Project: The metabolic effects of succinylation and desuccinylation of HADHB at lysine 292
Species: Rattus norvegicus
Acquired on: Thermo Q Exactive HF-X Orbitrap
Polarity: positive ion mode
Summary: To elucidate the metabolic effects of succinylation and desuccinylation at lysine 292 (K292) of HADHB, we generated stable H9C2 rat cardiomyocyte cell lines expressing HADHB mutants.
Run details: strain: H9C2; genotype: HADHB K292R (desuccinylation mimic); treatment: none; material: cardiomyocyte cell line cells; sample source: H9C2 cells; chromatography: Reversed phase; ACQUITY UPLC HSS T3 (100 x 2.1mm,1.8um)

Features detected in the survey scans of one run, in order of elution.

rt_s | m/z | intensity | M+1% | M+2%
98 | 419.316 | 1.3e6 | - | -
98 | 121.101 | 9.8e5 | - | -
99 | 127.112 | 1.9e6 | - | -
99 | 82.538 | 1.4e6 | - | -
99 | 135.081 | 1.1e6 | - | -
99 | 115.095 | 9.2e5 | - | -
100 | 90.527 | 6.2e6 | - | -
100 | 335.278 | 1.6e6 | - | -
100 | 198.098 | 1.2e6 | - | -
100 | 123.081 | 1.1e6 | - | -
100 | 215.164 | 8.9e5 | - | -
100 | 131.054 | 8.7e5 | - | -
101 | 186.034 | 8.7e6 | - | -
101 | 164.074 | 5.5e6 | - | -
101 | 252.110 | 4.8e6 | - | -
101 | 330.009 | 3.4e6 | - | -
101 | 208.005 | 2.3e6 | - | -
101 | 256.264 | 1.1e6 | - | -
101 | 187.144 | 1.0e6 | - | -
101 | 153.011 | 1.0e6 | - | -
101 | 214.988 | 5.3e6 | - | -
101 | 140.002 | 2.9e6 | - | -
101 | 121.078 | 2.2e6 | - | -
101 | 196.004 | 2.1e6 | - | -
101 | 158.013 | 1.6e6 | - | -
101 | 338.342 | 1.4e6 | - | -
101 | 369.352 | 1.4e6 | - | -
101 | 122.061 | 1.4e6 | - | -
101 | 166.646 | 1.3e6 | - | -
101 | 123.100 | 1.0e6 | - | -
101 | 449.968 | 9.9e5 | - | -
101 | 144.982 | 9.9e5 | - | -
101 | 106.065 | 8.0e5 | - | -
102 | 195.006 | 2.8e6 | - | -
102 | 138.055 | 1.7e6 | - | -
102 | 88.113 | 1.4e6 | - | -
102 | 96.053 | 1.4e6 | - | -
102 | 83.050 | 1.3e6 | - | -
102 | 113.096 | 1.0e6 | - | -
102 | 83.086 | 8.7e5 | - | -
103 | 120.073 | 6.9e6 | - | -
103 | 166.112 | 3.3e6 | - | -
103 | 164.042 | 2.1e6 | - | -
103 | 99.532 | 1.4e6 | - | -
103 | 171.138 | 1.1e6 | - | -
104 | 138.091 | 7.8e6 | - | -
104 | 272.110 | 6.2e6 | - | -
104 | 250.129 | 4.1e6 | - | -
104 | 119.073 | 4.1e6 | - | -
104 | 262.808 | 3.4e6 | 66 | -
104 | 186.076 | 2.7e6 | - | -
104 | 119.069 | 2.5e6 | - | -
104 | 99.045 | 2.4e6 | - | -
104 | 171.101 | 1.2e6 | - | -
104 | 102.120 | 1.2e6 | - | -
104 | 93.070 | 5.4e6 | - | -
104 | 204.087 | 4.2e6 | - | -
104 | 102.047 | 4.0e6 | - | -
104 | 226.024 | 2.9e6 | - | -
104 | 77.039 | 2.6e6 | - | -
104 | 79.055 | 1.8e6 | - | -
104 | 331.165 | 1.6e6 | - | -
104 | 148.075 | 1.4e6 | - | -
104 | 242.119 | 1.4e6 | - | -
105 | 185.049 | 4.8e6 | - | -
105 | 105.070 | 3.3e6 | - | -
105 | 88.022 | 1.9e6 | - | -
105 | 134.027 | 1.8e6 | - | -
105 | 280.027 | 1.8e6 | - | -
105 | 102.112 | 1.7e6 | - | -
105 | 204.044 | 1.0e6 | - | -
105 | 129.066 | 9.3e5 | - | -
106 | 144.080 | 9.4e6 | - | -
106 | 121.065 | 5.4e6 | - | -
106 | 121.078 | 3.7e6 | - | -
106 | 190.086 | 2.6e6 | - | -
106 | 203.090 | 2.6e6 | - | -
106 | 181.993 | 1.7e6 | - | -
106 | 196.990 | 1.7e6 | - | -
106 | 397.112 | 1.7e6 | - | -
106 | 98.061 | 1.5e6 | - | -
106 | 111.522 | 1.4e6 | - | -
107 | 207.113 | 2.8e6 | - | -
107 | 165.530 | 2.6e6 | - | -
107 | 85.591 | 2.4e6 | - | -
107 | 209.092 | 2.3e6 | - | -
107 | 371.101 | 1.5e6 | - | -
108 | 122.097 | 1.2e7 | - | -
108 | 633.787 | 4.5e6 | 70 | -
108 | 291.252 | 2.4e6 | - | -
108 | 200.996 | 2.1e6 | - | -
108 | 519.136 | 2.1e6 | - | -
108 | 329.427 | 1.9e6 | - | -
108 | 286.791 | 1.7e6 | - | -
108 | 172.097 | 1.3e6 | - | -
108 | 93.599 | 1.1e6 | - | -
109 | 157.047 | 2.3e6 | - | -
109 | 129.054 | 1.9e6 | - | -
109 | 211.107 | 1.8e6 | - | -
109 | 439.236 | 1.8e6 | - | -
